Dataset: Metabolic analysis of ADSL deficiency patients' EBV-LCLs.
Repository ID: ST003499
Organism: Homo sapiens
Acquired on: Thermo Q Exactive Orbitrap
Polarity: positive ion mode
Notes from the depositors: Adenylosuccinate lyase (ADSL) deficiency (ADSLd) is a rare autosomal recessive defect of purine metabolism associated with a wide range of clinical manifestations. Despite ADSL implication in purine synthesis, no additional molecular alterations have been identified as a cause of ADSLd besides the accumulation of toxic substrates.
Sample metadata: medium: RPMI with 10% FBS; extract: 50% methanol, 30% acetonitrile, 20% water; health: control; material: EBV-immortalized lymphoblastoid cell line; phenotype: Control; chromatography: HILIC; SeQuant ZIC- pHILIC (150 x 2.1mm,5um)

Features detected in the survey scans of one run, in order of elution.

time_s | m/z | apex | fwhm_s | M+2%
804 | 714.811 | 1.6e5 | 6 | -
806 | 831.256 | 1.7e5 | 22 | -
806 | 830.420 | 1.5e5 | 34 | -
806 | 161.092 | 1.0e5 | 389 | -
806 | 212.181 | 8.6e4 | 10 | -
807 | 98.984 | 3.2e5 | 12 | -
807 | 212.106 | 2.7e5 | 17 | -
807 | 162.113 | 1.4e5 | 32 | -
807 | 205.108 | 9.1e4 | 51 | -
809 | 712.220 | 6.6e5 | 41 | -
809 | 246.110 | 1.4e5 | 45 | -
811 | 225.123 | 1.1e5 | 157 | -
812 | 103.087 | 2.0e5 | 20 | -
812 | 156.077 | 1.7e5 | 60 | -
815 | 262.907 | 5.7e5 | 127 | -
815 | 712.934 | 1.0e5 | 14 | -
817 | 382.866 | 2.2e5 | 93 | -
817 | 714.976 | 1.4e5 | 12 | -
817 | 714.476 | 9.8e4 | 5 | -
818 | 779.611 | 2.5e5 | 8 | -
818 | 714.810 | 2.4e5 | 26 | -
818 | 779.519 | 1.7e5 | 18 | -
818 | 139.050 | 1.6e5 | 23 | -
818 | 399.145 | 1.3e5 | 41 | -
818 | 300.892 | 8.7e4 | 48 | -
820 | 164.128 | 9.5e5 | 17 | -
820 | 714.895 | 1.7e5 | 23 | -
820 | 779.702 | 1.2e5 | 10 | -
821 | 98.984 | 3.6e5 | 14 | -
824 | 261.121 | 5.1e5 | 143 | -
824 | 714.643 | 3.1e5 | 19 | -
824 | 714.559 | 1.5e5 | 19 | -
824 | 212.081 | 1.1e5 | 41 | -
824 | 205.155 | 1.0e5 | 13 | -
824 | 372.187 | 7.8e4 | 88 | -
825 | 832.087 | 1.2e5 | 15 | -
826 | 444.032 | 2.7e5 | 20 | -
826 | 268.104 | 1.7e5 | 126 | -
826 | 506.959 | 1.4e5 | 19 | -
826 | 302.147 | 9.0e4 | 31 | -
827 | 177.102 | 7.8e5 | 27 | -
827 | 502.003 | 7.1e5 | 22 | -
827 | 216.066 | 3.6e5 | 150 | -
827 | 275.104 | 2.1e5 | 77 | -
827 | 779.791 | 1.4e5 | 13 | -
827 | 388.190 | 1.1e5 | 24 | -
827 | 404.848 | 8.0e4 | 86 | -
827 | 147.113 | 7.8e4 | 18 | -
829 | 484.976 | 3.2e5 | 20 | -
829 | 424.363 | 1.0e5 | 91 | -
829 | 715.061 | 1.0e5 | 10 | -
829 | 452.395 | 9.8e4 | 134 | -
829 | 262.124 | 7.9e4 | 33 | -
830 | 154.044 | 8.6e4 | 81 | -
830 | 528.940 | 8.5e4 | 19 | -
833 | 236.073 | 2.7e5 | 82 | -
833 | 198.124 | 1.5e5 | 272 | -
834 | 161.129 | 1.7e5 | 13 | -
834 | 779.701 | 1.2e5 | 19 | -
835 | 212.106 | 2.0e5 | 9 | -
835 | 526.431 | 9.9e4 | 32 | -
835 | 211.108 | 7.8e4 | 87 | -
836 | 270.181 | 1.5e5 | 138 | -
838 | 92.071 | 7.9e4 | 142 | -
839 | 445.165 | 9.5e4 | 64 | -
839 | 250.038 | 8.3e4 | 8 | -
840 | 280.165 | 9.4e4 | 162 | -
842 | 98.984 | 3.4e5 | 12 | -
843 | 242.907 | 1.2e5 | 104 | -
844 | 185.129 | 5.9e5 | 14 | -
845 | 98.984 | 4.0e5 | 6 | -
845 | 193.095 | 1.8e5 | 50 | -
845 | 714.559 | 1.4e5 | 13 | -
845 | 139.050 | 1.3e5 | 17 | -
845 | 831.089 | 9.8e4 | 6 | -
847 | 298.187 | 2.6e5 | 14 | -
848 | 598.068 | 1.4e5 | 9 | -
848 | 306.871 | 1.2e5 | 105 | -
848 | 623.193 | 1.1e5 | 10 | -
849 | 357.250 | 3.2e5 | 14 | -
849 | 203.103 | 1.3e5 | 330 | -
849 | 220.925 | 9.2e4 | 142 | -
850 | 179.128 | 1.9e5 | 22 | -
850 | 139.050 | 1.3e5 | 5 | -
852 | 250.051 | 6.9e5 | 118 | -
852 | 87.092 | 3.6e5 | 128 | -
852 | 111.067 | 1.8e5 | 162 | -
852 | 173.081 | 1.1e5 | 163 | -
852 | 112.076 | 8.8e4 | 155 | -
853 | 235.080 | 4.4e5 | 88 | -
853 | 98.984 | 3.7e5 | 8 | -
853 | 146.081 | 2.3e5 | 395 | -
853 | 239.932 | 1.5e5 | 185 | -
853 | 191.128 | 9.9e4 | 143 | -
853 | 235.154 | 7.9e4 | 161 | -
856 | 168.066 | 8.7e4 | 55 | -
857 | 260.197 | 8.2e4 | 9 | -
858 | 212.105 | 2.1e5 | 27 | -
860 | 243.158 | 4.0e5 | 5 | -
860 | 98.984 | 3.6e5 | 6 | -
